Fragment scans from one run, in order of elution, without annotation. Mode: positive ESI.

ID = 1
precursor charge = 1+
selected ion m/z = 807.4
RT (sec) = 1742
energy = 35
391.3 [28]
428.2 [50]
489.4 [31]
533.1 [37]
613.1 [73]
614.0 [30]
706.0 [45]
726.5 [59]
743.0 [37]
747.2 [79]
761.5 [33]
779.4 [44]
789.1 [39]
792.7 [100]

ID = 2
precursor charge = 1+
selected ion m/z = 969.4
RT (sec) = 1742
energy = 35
700.7 [7]
804.9 [30]
817.5 [16]
834.3 [100]
951.7 [50]

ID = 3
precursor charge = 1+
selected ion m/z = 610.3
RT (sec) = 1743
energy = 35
195.1 [17]
236.1 [8]
365.2 [9]
366.2 [14]
368.2 [6]
369.3 [8]
397.2 [57]
398.2 [100]
436.1 [7]
437.2 [12]
448.1 [67]
449.2 [96]
577.3 [7]
578.2 [34]

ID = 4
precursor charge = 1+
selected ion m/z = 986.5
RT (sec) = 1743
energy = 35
319.3 [50]
407.4 [100]
425.2 [35]
427.4 [36]
431.3 [42]
435.2 [67]
452.8 [78]
453.5 [50]
743.2 [67]
762.5 [48]
771.2 [42]
773.5 [41]
940.1 [35]
955.4 [63]

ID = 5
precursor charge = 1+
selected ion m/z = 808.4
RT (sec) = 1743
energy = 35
396.4 [21]
436.5 [21]
549.4 [25]
645.8 [70]
668.9 [21]
680.5 [59]
685.9 [71]
697.4 [71]
700.3 [21]
701.5 [47]
760.1 [29]
780.4 [100]
790.5 [90]
791.3 [56]

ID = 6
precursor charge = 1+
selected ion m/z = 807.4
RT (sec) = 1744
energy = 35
453.3 [29]
555.1 [20]
613.1 [21]
644.0 [20]
685.2 [35]
689.0 [24]
699.3 [37]
709.2 [23]
719.0 [52]
761.3 [44]
762.0 [24]
770.7 [20]
775.4 [100]
789.1 [19]

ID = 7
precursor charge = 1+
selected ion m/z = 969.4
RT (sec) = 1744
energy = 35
344.9 [21]
393.1 [5]
564.5 [33]
645.5 [13]
710.7 [100]
727.3 [15]
742.2 [37]
809.6 [33]
895.9 [27]
951.4 [33]

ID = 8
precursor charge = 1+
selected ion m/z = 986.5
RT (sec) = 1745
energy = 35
305.0 [31]
336.8 [31]
407.4 [84]
435.2 [38]
452.4 [43]
453.3 [100]
477.1 [28]
631.4 [24]
677.1 [21]
727.1 [27]
743.1 [26]
760.7 [30]
807.2 [48]
953.9 [26]

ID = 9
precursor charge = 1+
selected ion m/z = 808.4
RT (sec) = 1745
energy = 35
350.0 [14]
658.9 [12]
680.3 [25]
685.7 [18]
713.8 [21]
717.7 [18]
733.0 [18]
760.0 [49]
773.5 [13]
775.9 [15]
780.4 [100]
790.3 [54]
791.3 [51]
793.2 [55]

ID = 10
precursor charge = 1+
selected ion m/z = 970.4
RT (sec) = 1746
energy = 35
417.0 [18]
458.3 [10]
463.7 [15]
698.5 [19]
842.5 [13]
910.1 [20]
929.3 [11]
933.4 [50]
935.3 [20]
938.1 [24]
939.7 [100]
948.6 [54]
952.4 [13]
954.8 [27]

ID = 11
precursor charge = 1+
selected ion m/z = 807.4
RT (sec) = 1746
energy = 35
283.2 [26]
425.4 [27]
427.2 [62]
453.4 [60]
618.4 [28]
631.4 [34]
665.7 [58]
685.5 [60]
712.8 [86]
724.4 [47]
741.7 [56]
743.4 [26]
779.3 [100]
789.5 [83]

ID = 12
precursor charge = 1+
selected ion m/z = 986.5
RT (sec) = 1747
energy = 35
407.5 [58]
425.6 [37]
435.3 [44]
453.4 [14]
471.4 [22]
541.0 [15]
640.7 [20]
657.6 [22]
761.2 [33]
805.9 [23]
807.8 [38]
830.3 [100]
853.9 [18]
956.0 [79]

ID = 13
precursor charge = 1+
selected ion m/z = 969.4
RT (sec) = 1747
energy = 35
565.7 [33]
801.4 [27]
808.8 [81]
923.0 [97]
937.1 [100]

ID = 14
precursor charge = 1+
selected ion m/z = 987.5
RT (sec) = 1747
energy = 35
407.6 [19]
425.1 [45]
436.6 [30]
472.2 [15]
581.0 [29]
633.0 [100]
749.4 [27]
790.0 [28]
807.3 [29]
876.8 [51]
894.6 [28]
915.2 [36]
943.1 [24]
969.2 [54]

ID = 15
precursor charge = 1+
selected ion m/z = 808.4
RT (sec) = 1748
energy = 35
436.0 [21]
591.3 [31]
603.3 [22]
652.8 [20]
677.5 [29]
687.6 [24]
691.4 [21]
742.3 [19]
763.1 [24]
775.1 [21]
776.6 [41]
780.3 [100]
790.4 [44]
791.5 [54]

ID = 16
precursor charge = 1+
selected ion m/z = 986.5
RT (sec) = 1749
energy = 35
379.3 [21]
407.4 [100]
425.1 [46]
435.2 [28]
452.2 [25]
453.2 [73]
471.5 [16]
478.9 [19]
686.2 [69]
743.4 [30]
771.2 [26]
791.7 [22]
830.3 [39]
951.2 [16]

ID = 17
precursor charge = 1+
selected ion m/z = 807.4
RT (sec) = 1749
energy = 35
264.2 [24]
505.0 [21]
528.9 [28]
553.3 [45]
631.2 [47]
686.4 [26]
739.0 [18]
761.3 [24]
762.7 [20]
771.2 [100]
775.4 [24]
780.3 [24]
789.0 [51]
789.6 [32]

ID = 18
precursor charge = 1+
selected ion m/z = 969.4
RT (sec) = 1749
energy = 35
473.3 [26]
614.4 [11]
634.2 [22]
682.9 [100]
742.0 [42]
778.8 [22]
894.5 [74]
928.9 [60]
953.7 [71]
955.1 [18]
956.2 [79]

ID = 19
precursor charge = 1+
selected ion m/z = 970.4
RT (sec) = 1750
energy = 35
555.4 [7]
645.2 [6]
672.4 [14]
697.3 [5]
718.3 [4]
860.0 [33]
884.2 [30]
930.2 [100]
952.1 [5]
952.8 [2]

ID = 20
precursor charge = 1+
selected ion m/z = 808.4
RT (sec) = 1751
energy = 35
396.3 [10]
603.3 [12]
629.9 [9]
635.4 [21]
642.3 [12]
680.3 [12]
733.5 [14]
760.0 [24]
776.2 [17]
780.4 [100]
786.7 [27]
790.2 [12]
791.4 [24]
792.8 [14]

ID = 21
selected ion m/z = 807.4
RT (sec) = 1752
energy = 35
265.4 [39]
446.1 [47]
613.2 [54]
631.4 [56]
645.1 [51]
742.7 [74]
755.4 [48]
757.0 [89]
775.3 [42]
776.7 [34]
789.1 [53]
790.3 [47]
794.5 [100]
795.4 [29]

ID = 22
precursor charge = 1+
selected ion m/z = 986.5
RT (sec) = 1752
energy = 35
406.9 [23]
435.4 [55]
443.1 [90]
453.6 [100]
471.2 [55]
649.6 [21]
659.2 [32]
698.9 [18]
725.2 [62]
737.9 [36]
743.4 [70]
760.8 [46]
789.0 [30]
887.4 [23]

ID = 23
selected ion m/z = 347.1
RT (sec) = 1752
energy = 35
314.1 [3]
329.2 [1]
331.2 [6]
332.1 [100]
333.2 [2]

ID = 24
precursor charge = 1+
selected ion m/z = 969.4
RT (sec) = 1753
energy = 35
519.0 [76]
741.6 [39]
850.9 [11]
871.9 [100]
876.8 [81]
941.5 [41]

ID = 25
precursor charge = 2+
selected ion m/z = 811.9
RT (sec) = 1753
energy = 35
666.1 [7]
666.9 [12]
679.9 [12]
680.8 [55]
722.9 [6]
723.6 [12]
736.7 [31]
737.4 [100]
789.1 [23]
793.8 [6]
1066.5 [6]
1165.6 [9]
1166.6 [15]
1223.5 [7]

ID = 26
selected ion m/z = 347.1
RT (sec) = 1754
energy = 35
314.2 [2]
329.1 [2]
332.0 [100]
333.0 [2]

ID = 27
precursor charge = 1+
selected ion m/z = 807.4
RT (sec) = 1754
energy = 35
421.5 [22]
504.8 [23]
626.3 [44]
627.1 [38]
631.2 [44]
645.3 [32]
664.0 [44]
675.2 [21]
710.2 [21]
724.3 [27]
739.0 [30]
761.0 [63]
764.6 [71]
775.3 [100]

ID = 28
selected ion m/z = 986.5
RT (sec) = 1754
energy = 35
407.0 [90]
435.3 [32]
452.8 [100]
573.2 [16]
619.6 [33]
662.1 [26]
915.4 [28]
923.9 [60]

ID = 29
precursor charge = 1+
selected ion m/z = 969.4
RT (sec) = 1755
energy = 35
645.1 [29]
652.0 [44]
672.4 [26]
761.9 [61]
807.0 [100]
949.9 [41]
950.8 [22]

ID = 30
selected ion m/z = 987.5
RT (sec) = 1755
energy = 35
382.6 [28]
425.3 [23]
436.3 [34]
447.2 [16]
453.2 [16]
491.9 [48]
666.9 [48]
686.1 [77]
825.5 [37]
828.6 [35]
843.2 [100]
855.3 [47]
951.1 [87]
969.1 [51]

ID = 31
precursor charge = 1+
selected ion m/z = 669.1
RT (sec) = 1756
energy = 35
230.1 [2]
241.2 [2]
243.2 [1]
259.1 [1]
269.1 [5]
287.2 [1]
305.0 [2]
314.0 [3]
323.1 [12]
331.0 [4]
332.1 [3]
347.1 [100]

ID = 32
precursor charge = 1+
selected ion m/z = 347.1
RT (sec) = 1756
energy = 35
314.1 [3]
332.1 [100]
333.1 [2]

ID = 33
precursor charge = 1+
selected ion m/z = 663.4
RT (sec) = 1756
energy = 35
347.2 [22]
405.3 [28]
433.9 [30]
449.4 [41]
456.2 [32]
474.0 [24]
484.2 [27]
507.8 [34]
626.7 [29]
627.5 [31]
631.3 [54]
635.2 [24]
645.2 [100]
652.4 [32]

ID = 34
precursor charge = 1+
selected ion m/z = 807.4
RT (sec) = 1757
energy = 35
357.1 [14]
492.2 [15]
581.6 [11]
595.2 [68]
613.3 [16]
627.1 [100]
631.2 [14]
644.9 [14]
713.5 [17]
739.4 [31]
757.4 [20]
763.5 [17]
775.2 [67]
789.0 [22]

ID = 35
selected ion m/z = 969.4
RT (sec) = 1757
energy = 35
333.1 [14]
474.9 [12]
645.4 [100]
648.9 [34]
676.2 [76]
798.1 [52]
874.8 [41]
886.5 [90]

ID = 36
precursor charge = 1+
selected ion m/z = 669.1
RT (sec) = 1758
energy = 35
230.0 [3]
241.2 [2]
243.2 [1]
259.1 [2]
261.1 [1]
269.2 [6]
287.1 [1]
305.0 [3]
314.1 [3]
323.1 [11]
331.0 [4]
332.1 [3]
347.1 [100]

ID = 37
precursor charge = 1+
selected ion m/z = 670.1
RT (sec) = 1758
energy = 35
230.1 [3]
231.2 [2]
241.2 [2]
269.1 [5]
270.1 [4]
305.0 [3]
314.1 [4]
315.1 [3]
323.1 [11]
324.1 [12]
331.1 [4]
332.2 [6]
347.0 [93]
348.1 [100]

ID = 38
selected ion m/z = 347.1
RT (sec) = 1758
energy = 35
297.0 [1]
314.1 [4]
317.1 [1]
329.1 [1]
331.3 [7]
332.1 [100]
333.2 [2]

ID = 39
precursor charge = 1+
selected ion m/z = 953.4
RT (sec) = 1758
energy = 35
552.2 [16]
631.0 [26]
775.1 [60]
789.9 [74]
790.9 [20]
861.5 [41]
924.2 [49]
936.2 [100]

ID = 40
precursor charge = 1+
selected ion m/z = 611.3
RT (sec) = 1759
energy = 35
195.1 [11]
196.1 [12]
366.3 [10]
367.3 [8]
397.2 [31]
398.2 [65]
399.2 [78]
437.2 [11]
438.3 [13]
448.2 [20]
449.2 [64]
450.1 [100]
578.8 [13]
579.4 [33]

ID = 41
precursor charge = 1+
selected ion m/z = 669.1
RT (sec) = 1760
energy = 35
230.0 [2]
241.2 [2]
243.2 [1]
259.1 [1]
269.2 [5]
287.2 [1]
305.0 [2]
314.1 [3]
323.1 [12]
331.1 [4]
332.1 [4]
347.1 [100]

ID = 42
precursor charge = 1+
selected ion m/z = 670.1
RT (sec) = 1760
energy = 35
230.2 [4]
269.2 [6]
270.2 [4]
305.0 [3]
306.1 [3]
314.0 [4]
315.1 [4]
323.1 [10]
324.1 [13]
331.1 [5]
332.1 [6]
333.1 [3]
347.1 [89]
348.1 [100]

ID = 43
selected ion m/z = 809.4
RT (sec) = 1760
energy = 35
396.2 [17]
628.3 [16]
680.4 [39]
681.4 [43]
697.4 [14]
735.3 [13]
763.3 [29]
764.4 [14]
776.1 [25]
780.3 [100]
781.4 [20]
790.3 [17]
791.3 [27]
792.3 [12]

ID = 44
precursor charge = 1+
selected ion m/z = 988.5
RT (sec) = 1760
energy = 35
305.1 [7]
436.0 [12]
653.2 [18]
697.3 [16]
756.7 [12]
826.4 [100]
855.8 [14]
883.0 [13]
904.5 [29]
960.6 [14]
971.5 [13]
988.8 [6]

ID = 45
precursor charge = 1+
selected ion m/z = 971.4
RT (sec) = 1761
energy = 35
464.3 [67]
471.0 [44]
539.3 [38]
596.9 [37]
619.4 [47]
621.3 [41]
692.2 [48]
770.7 [44]
805.0 [77]
909.4 [79]
913.1 [76]
928.3 [66]
939.0 [100]
951.5 [61]

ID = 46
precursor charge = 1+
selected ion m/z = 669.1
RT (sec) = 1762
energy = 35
213.2 [1]
230.2 [3]
241.2 [2]
259.3 [1]
269.1 [5]
305.1 [2]
314.2 [3]
323.1 [12]
331.0 [4]
332.1 [3]
347.1 [100]

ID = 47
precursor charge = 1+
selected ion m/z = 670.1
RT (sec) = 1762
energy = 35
230.2 [4]
231.2 [3]
241.1 [2]
269.1 [7]
270.1 [4]
314.1 [4]
315.2 [5]
323.1 [12]
324.0 [10]
331.0 [5]
332.1 [8]
333.1 [3]
347.0 [86]
348.1 [100]

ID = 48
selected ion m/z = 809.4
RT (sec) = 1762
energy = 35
597.4 [15]
621.6 [17]
628.4 [13]
680.3 [32]
697.5 [18]
713.5 [12]
735.4 [11]
760.1 [19]
780.4 [100]
781.3 [33]
790.8 [23]
791.4 [40]
792.3 [22]
793.6 [34]

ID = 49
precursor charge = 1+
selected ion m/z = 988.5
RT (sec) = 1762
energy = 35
323.0 [50]
353.1 [26]
411.1 [18]
455.2 [18]
521.1 [18]
580.8 [70]
664.4 [9]
680.7 [18]
687.0 [9]
771.0 [65]
772.5 [24]
852.8 [15]
856.8 [42]
970.4 [100]

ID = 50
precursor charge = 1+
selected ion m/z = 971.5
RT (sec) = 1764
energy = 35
443.1 [22]
514.9 [12]
776.9 [12]
793.4 [15]
800.0 [12]
861.8 [40]
894.4 [23]
895.0 [38]
905.0 [14]
909.8 [12]
930.8 [100]
951.2 [25]
952.3 [41]
953.4 [43]

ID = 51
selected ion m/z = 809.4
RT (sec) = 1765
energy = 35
583.4 [11]
679.0 [16]
680.3 [42]
681.5 [21]
697.2 [13]
743.6 [20]
760.6 [12]
764.5 [15]
773.2 [12]
780.3 [100]
781.3 [57]
786.2 [15]
790.3 [19]
791.4 [52]

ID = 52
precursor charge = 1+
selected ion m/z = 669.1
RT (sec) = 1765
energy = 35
230.1 [3]
241.1 [2]
243.1 [2]
259.2 [1]
269.1 [5]
287.0 [1]
297.2 [1]
305.1 [2]
314.1 [3]
323.1 [11]
331.1 [3]
332.2 [3]
347.1 [100]

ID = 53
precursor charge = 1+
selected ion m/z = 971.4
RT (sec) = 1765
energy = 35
733.6 [19]
734.8 [59]
777.4 [31]
795.4 [53]
802.0 [19]
813.6 [36]
820.4 [53]
821.9 [41]
878.8 [28]
893.9 [26]
913.9 [51]
928.1 [62]
929.8 [20]
955.5 [100]

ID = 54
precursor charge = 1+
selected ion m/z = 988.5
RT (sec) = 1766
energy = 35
315.4 [39]
409.3 [44]
437.0 [53]
458.4 [41]
560.6 [21]
655.4 [90]
669.6 [24]
697.5 [17]
714.9 [14]
776.5 [17]
792.4 [89]
826.2 [20]
859.1 [100]
931.3 [31]

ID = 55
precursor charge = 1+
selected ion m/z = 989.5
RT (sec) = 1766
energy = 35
455.2 [13]
504.1 [19]
516.2 [12]
615.6 [14]
669.8 [29]
715.4 [9]
733.6 [100]
739.9 [10]
811.1 [27]
813.0 [15]
879.4 [18]
916.2 [11]
953.7 [7]

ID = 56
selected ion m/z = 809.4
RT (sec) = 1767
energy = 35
314.1 [10]
379.5 [13]
396.2 [10]
678.4 [9]
679.9 [15]
680.5 [21]
681.5 [15]
760.7 [19]
764.6 [11]
774.5 [11]
780.4 [100]
781.5 [27]
790.5 [12]
791.4 [38]

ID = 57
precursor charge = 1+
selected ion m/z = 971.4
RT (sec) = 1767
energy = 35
297.1 [12]
579.0 [18]
726.5 [18]
741.4 [57]
815.3 [27]
841.7 [47]
867.7 [31]
892.2 [30]
894.6 [33]
911.3 [100]
933.1 [13]
935.3 [34]
938.3 [47]
950.6 [27]

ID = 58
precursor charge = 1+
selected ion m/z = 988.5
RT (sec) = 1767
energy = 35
455.2 [29]
546.5 [26]
655.3 [16]
723.3 [31]
790.5 [12]
799.6 [20]
808.4 [89]
876.4 [53]
942.2 [39]
963.7 [34]
966.5 [100]

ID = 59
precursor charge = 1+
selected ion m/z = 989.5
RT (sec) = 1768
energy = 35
437.5 [20]
454.9 [27]
456.0 [21]
556.9 [13]
640.4 [11]
753.1 [100]
826.9 [42]
918.3 [17]
944.5 [47]

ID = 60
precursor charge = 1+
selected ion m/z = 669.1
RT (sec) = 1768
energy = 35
230.2 [3]
241.0 [2]
243.1 [1]
259.0 [1]
261.2 [1]
269.2 [6]
287.2 [2]
297.1 [1]
314.1 [5]
323.1 [12]
331.1 [3]
332.1 [3]
347.1 [100]

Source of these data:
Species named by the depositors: Spinacia oleracea
Mass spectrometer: LTQ-FT (Thermo Fisher Scientific)
Sample: cultivar: Nihon; organism: Spinacia oleracea; tissue: leaf
Study: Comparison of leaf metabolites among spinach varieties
